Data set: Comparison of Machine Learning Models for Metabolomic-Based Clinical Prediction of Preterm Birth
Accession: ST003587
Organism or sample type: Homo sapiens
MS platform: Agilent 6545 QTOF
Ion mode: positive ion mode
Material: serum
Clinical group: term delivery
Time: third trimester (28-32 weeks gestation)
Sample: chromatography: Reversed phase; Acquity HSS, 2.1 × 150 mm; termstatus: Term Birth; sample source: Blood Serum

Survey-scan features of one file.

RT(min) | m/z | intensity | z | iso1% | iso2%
9.70 | 899.588 | 5.2e2 | - | - | -
9.71 | 604.290 | 1.9e3 | 1 | 36 | -
9.71 | 287.632 | 1.7e3 | 2 | 29 | -
9.71 | 558.292 | 1.2e3 | - | - | -
9.71 | 844.474 | 6.5e2 | 2 | 113 | -
9.71 | 325.669 | 5.5e2 | - | - | -
9.71 | 483.247 | 5.2e2 | - | - | -
9.71 | 856.566 | 5.0e2 | - | - | -
9.71 | 798.977 | 1.7e3 | 2 | 91 | -
9.71 | 548.297 | 1.6e3 | 2 | 55 | -
9.71 | 546.794 | 1.0e3 | 2 | 99 | -
9.71 | 619.255 | 9.3e2 | - | - | -
9.71 | 651.426 | 7.5e2 | - | - | -
9.71 | 564.304 | 6.5e2 | - | - | -
9.71 | 835.977 | 6.2e2 | 2 | 82 | -
9.71 | 680.429 | 4.9e2 | - | - | -
9.72 | 271.658 | 9.6e2 | 2 | 40 | -
9.72 | 841.465 | 5.1e2 | 2 | 99 | -
9.72 | 200.200 | 2.2e3 | 1 | 16 | -
9.72 | 855.562 | 1.2e3 | - | - | -
9.72 | 550.301 | 1.0e3 | 2 | 57 | -
9.72 | 810.977 | 7.9e2 | 2 | 92 | -
9.73 | 560.296 | 7.9e2 | 2 | 50 | -
9.74 | 551.311 | 3.4e3 | 2 | 55 | -
9.74 | 813.985 | 1.8e3 | 2 | 89 | -
9.74 | 289.631 | 1.5e3 | 2 | 35 | -
9.74 | 607.400 | 1.2e3 | 1 | 30 | -
9.74 | 563.311 | 8.8e2 | 2 | 55 | -
9.74 | 825.985 | 6.5e2 | 2 | 102 | -
9.74 | 562.300 | 5.1e2 | - | - | -
9.74 | 255.192 | 3.0e3 | 1 | 15 | -
9.74 | 811.536 | 2.0e3 | - | - | -
9.74 | 559.294 | 8.1e2 | 2 | 42 | -
9.75 | 563.373 | 1.7e3 | 1 | 27 | -
9.75 | 972.576 | 8.1e2 | 1 | 57 | -
9.75 | 634.306 | 6.2e2 | - | - | -
9.76 | 519.348 | 2.9e3 | - | - | -
9.76 | 300.633 | 9.6e2 | 2 | 40 | -
9.76 | 812.539 | 8.1e2 | - | - | -
9.76 | 418.265 | 6.4e2 | - | - | -
9.76 | 514.392 | 6.3e2 | - | - | -
9.76 | 470.366 | 8.3e2 | - | - | -
9.76 | 628.297 | 7.5e2 | - | - | -
9.76 | 651.297 | 6.9e2 | - | - | -
9.77 | 553.871 | 1.1e3 | - | - | -
9.77 | 341.207 | 8.5e2 | - | - | -
9.77 | 406.271 | 5.1e2 | - | - | -
9.78 | 414.785 | 1.0e3 | - | - | -
9.78 | 426.341 | 6.7e2 | - | - | -
9.78 | 382.315 | 5.6e2 | - | - | -
9.79 | 140.067 | 2.2e3 | - | - | -
9.79 | 314.340 | 7.9e2 | - | - | -
9.79 | 554.372 | 6.7e2 | - | - | -
9.79 | 219.195 | 2.8e3 | 1 | 13 | -
9.79 | 264.252 | 1.0e3 | - | - | -
9.79 | 658.416 | 5.0e2 | - | - | -
9.80 | 236.221 | 1.1e3 | - | - | -
9.80 | 330.241 | 5.1e2 | - | - | -
9.81 | 325.176 | 6.3e2 | - | - | -
9.81 | 68.993 | 5.9e2 | - | - | -
9.81 | 528.408 | 5.5e2 | - | - | -
9.81 | 495.254 | 5.4e2 | - | - | -
9.81 | 363.176 | 9.8e2 | - | - | -
9.81 | 327.212 | 9.0e2 | - | - | -
9.81 | 149.023 | 5.4e2 | - | - | -
9.82 | 273.109 | 3.5e3 | 1 | 13 | -
9.82 | 454.290 | 1.2e3 | 1 | 28 | -
9.82 | 556.349 | 3.2e3 | 2 | 52 | -
9.83 | 441.742 | 4.9e2 | - | - | -
9.84 | 437.192 | 1.6e3 | - | - | -
9.84 | 347.161 | 1.2e3 | - | - | -
9.84 | 202.591 | 1.6e3 | 2 | 26 | -
9.84 | 557.352 | 7.2e2 | - | - | -
9.84 | 179.588 | 6.8e2 | - | - | -
9.84 | 415.168 | 5.1e2 | - | - | -
9.85 | 347.181 | 1.9e3 | - | - | -
9.85 | 531.858 | 1.3e3 | - | - | -
9.85 | 768.514 | 9.7e2 | - | - | -
9.85 | 223.103 | 6.3e2 | - | - | -
9.85 | 391.163 | 1.8e3 | 1 | 21 | -
9.86 | 395.249 | 3.3e3 | 2 | 41 | -
9.86 | 311.197 | 1.7e3 | 1 | 22 | -
9.86 | 295.166 | 7.1e2 | - | - | -
9.86 | 315.230 | 7.1e2 | - | - | -
9.86 | 307.186 | 6.5e2 | - | - | -
9.86 | 762.555 | 5.2e2 | - | - | -
9.86 | 372.346 | 1.4e3 | 1 | 29 | -
9.86 | 379.207 | 1.3e3 | 1 | 25 | -
9.86 | 636.403 | 6.1e2 | 2 | 63 | -
9.87 | 471.287 | 5.6e2 | 3 | 62 | -
9.87 | 767.511 | 2.9e3 | - | - | -
9.87 | 532.360 | 8.0e2 | - | - | -
9.87 | 673.422 | 7.6e2 | 2 | 75 | -
9.88 | 534.837 | 2.4e3 | - | - | -
9.88 | 263.197 | 6.1e2 | - | - | -
9.88 | 508.337 | 5.3e2 | - | - | -
9.90 | 297.146 | 6.9e2 | - | - | -
9.91 | 271.187 | 1.9e3 | 1 | 19 | -
9.91 | 434.224 | 1.7e3 | 1 | 25 | -
9.91 | 580.290 | 5.5e2 | - | - | -
9.92 | 513.326 | 9.8e2 | - | - | -
9.92 | 381.223 | 7.2e2 | - | - | -
9.93 | 651.409 | 1.3e3 | - | - | -
9.93 | 365.191 | 6.2e2 | - | - | -
9.93 | 724.487 | 1.4e3 | - | - | -
9.95 | 373.236 | 8.3e2 | - | - | -
9.95 | 501.331 | 7.0e2 | 2 | 63 | -
9.95 | 317.207 | 6.4e2 | - | - | -
9.95 | 315.193 | 5.6e2 | - | - | -
9.95 | 509.845 | 1.7e3 | 2 | 54 | -
9.95 | 651.910 | 8.3e2 | - | - | -
9.95 | 456.611 | 6.3e2 | - | - | -
9.96 | 718.528 | 7.1e2 | - | - | -
9.96 | 280.190 | 7.0e2 | - | - | -
9.96 | 489.338 | 2.8e3 | - | - | -
9.97 | 310.156 | 1.5e3 | 1 | 29 | 35
9.97 | 299.161 | 2.7e3 | 1 | 19 | -
9.97 | 546.353 | 1.7e3 | 1 | 26 | -
9.97 | 215.106 | 9.3e2 | - | - | -
9.97 | 322.237 | 8.6e2 | - | - | -
9.97 | 194.593 | 8.6e2 | - | - | -
9.97 | 568.334 | 6.3e2 | - | - | -
9.97 | 332.221 | 6.3e2 | - | - | -
9.98 | 185.588 | 1.5e3 | 2 | 30 | -
9.98 | 161.096 | 1.3e3 | - | - | -
9.98 | 249.182 | 9.7e2 | - | - | -
9.98 | 294.206 | 6.9e2 | - | - | -
9.98 | 449.148 | 5.8e2 | - | - | -
9.98 | 206.101 | 9.7e2 | - | - | -
9.98 | 393.157 | 7.3e2 | - | - | -
9.98 | 269.138 | 5.2e2 | - | - | -
9.99 | 101.950 | 1.2e3 | - | - | -
9.99 | 142.976 | 9.8e2 | - | - | -
9.99 | 348.132 | 7.2e2 | - | - | -
9.99 | 209.117 | 6.3e2 | - | - | -
9.99 | 107.967 | 5.9e2 | - | - | -
10.00 | 570.355 | 8.9e2 | 1 | 36 | -
10.00 | 479.319 | 7.6e2 | 2 | 58 | -
10.00 | 186.185 | 5.4e2 | - | - | -
10.01 | 125.986 | 2.1e3 | - | - | -
10.01 | 627.420 | 5.1e2 | - | - | -
10.03 | 331.187 | 2.2e3 | 1 | 22 | -
10.03 | 487.832 | 1.9e3 | 2 | 53 | -
10.03 | 630.398 | 5.1e2 | - | - | -
10.03 | 476.273 | 2.3e3 | 1 | 22 | -
10.03 | 246.623 | 1.4e3 | - | - | -
10.04 | 539.317 | 2.0e3 | - | - | -
10.04 | 269.208 | 7.8e2 | - | - | -
10.04 | 495.295 | 4.9e2 | - | - | -
10.05 | 629.396 | 1.8e3 | 2 | 63 | -
10.05 | 626.918 | 8.4e2 | - | - | -
10.05 | 607.884 | 1.5e3 | - | - | -
10.05 | 257.151 | 5.9e2 | - | - | -
10.05 | 427.139 | 5.4e2 | - | - | -
10.05 | 61.007 | 5.4e2 | - | - | -
10.06 | 469.300 | 8.3e2 | - | - | -
10.06 | 92.504 | 5.2e2 | - | - | -
10.06 | 327.192 | 1.8e3 | 1 | 19 | -
10.06 | 465.819 | 1.8e3 | - | - | -
10.06 | 429.141 | 6.5e2 | - | - | -
10.06 | 605.406 | 6.1e2 | - | - | -
10.07 | 201.975 | 6.4e2 | - | - | -
10.07 | 607.383 | 2.5e3 | - | - | -
10.07 | 329.207 | 1.9e3 | 1 | 21 | -
10.07 | 279.193 | 6.9e2 | - | - | -
10.07 | 349.161 | 6.0e2 | - | - | -
10.08 | 674.502 | 6.2e2 | - | - | -
10.08 | 307.165 | 5.0e2 | - | - | -
10.08 | 331.222 | 4.9e2 | - | - | -
10.08 | 466.320 | 7.3e2 | - | - | -
10.09 | 467.260 | 3.2e3 | 1 | 22 | -
10.09 | 140.067 | 2.2e3 | - | - | -
10.09 | 604.905 | 7.9e2 | - | - | -
10.09 | 608.386 | 6.1e2 | - | - | -
10.10 | 356.526 | 5.1e2 | - | - | -
10.11 | 762.977 | 1.2e3 | 2 | 84 | -
10.11 | 296.145 | 1.1e3 | - | - | -
10.11 | 597.280 | 1.1e3 | - | - | -
10.11 | 534.292 | 1.1e3 | 1 | 50 | -
10.11 | 295.643 | 1.0e3 | - | - | -
10.11 | 276.633 | 1.0e3 | 2 | 40 | -
10.11 | 526.301 | 9.3e2 | 2 | 52 | -
10.11 | 808.473 | 7.7e2 | - | - | -
10.11 | 277.631 | 5.0e2 | - | - | -
10.12 | 524.298 | 1.6e3 | 2 | 66 | -
10.12 | 962.592 | 1.1e3 | 1 | 47 | -
10.12 | 799.979 | 6.7e2 | 2 | 96 | -
10.12 | 280.171 | 6.0e2 | - | - | -
10.12 | 654.295 | 5.4e2 | - | - | -
10.12 | 459.246 | 5.4e2 | - | - | -
10.12 | 298.144 | 1.3e3 | 2 | 37 | -
10.12 | 913.604 | 9.7e2 | - | - | -
10.12 | 523.297 | 8.2e2 | 2 | 42 | -
10.12 | 457.305 | 7.5e2 | - | - | -
10.12 | 595.255 | 7.3e2 | 1 | 46 | -
10.12 | 618.245 | 7.2e2 | 1 | 44 | -
10.12 | 269.642 | 5.9e2 | - | - | -
10.13 | 297.146 | 2.9e3 | 2 | 40 | -
10.13 | 522.794 | 7.2e2 | - | - | -
10.13 | 583.394 | 6.5e2 | - | - | -
